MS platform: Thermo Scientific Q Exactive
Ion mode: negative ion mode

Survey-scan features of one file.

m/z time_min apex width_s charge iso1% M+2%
197.973 4.10 9.8e5 10 - - -
514.284 4.10 1.8e6 10 1 28 4
140.976 4.11 1.9e6 10 - - -
95.025 4.12 1.6e6 7 1 6 -
72.943 4.13 2.4e6 10 - - -
70.946 4.14 2.9e6 5 - - -
70.946 4.16 2.8e6 3 - - -
98.967 4.16 2.5e6 25 - - -
478.120 4.17 1.1e6 22 - - -
96.970 4.18 6.8e6 25 1 1 -
442.144 4.18 3.6e6 17 1 27 -
850.321 4.18 9.9e5 14 - - -
405.905 4.18 9.4e5 8 1 29 -
406.167 4.19 1.8e8 16 1 28 4
849.318 4.19 1.9e6 13 - - -
444.140 4.19 1.2e6 17 1 29 2
378.133 4.19 1.1e6 16 1 28 -
85.999 4.20 1.0e6 7 - - -
70.946 4.21 2.6e6 2 - - -
146.025 4.22 1.3e6 35 - - -
70.946 4.26 2.7e6 3 - - -
72.943 4.26 2.1e6 3 - - -
70.946 4.29 2.6e6 2 - - -
72.943 4.29 2.1e6 1 - - -
85.999 4.33 1.0e6 20 - - -
72.943 4.35 2.3e6 4 - - -
70.946 4.36 3.1e6 4 - - -
531.123 4.36 1.2e6 27 - - -
533.120 4.36 1.1e6 27 - - -
168.067 6.45 1.9e6 66 - - -
530.302 6.99 8.9e6 4 1 27 30
558.333 6.99 7.1e6 4 1 29 32
514.284 6.99 5.3e6 4 1 30 3
578.302 6.99 4.3e6 4 1 31 33
554.302 6.99 2.6e6 4 1 28 26
480.310 6.99 1.8e6 4 1 22 -
619.289 6.99 1.6e6 4 1 40 10
556.318 6.99 1.5e6 4 1 30 29
599.320 6.99 1.3e6 4 1 28 8
452.278 6.99 1.2e6 4 1 24 -
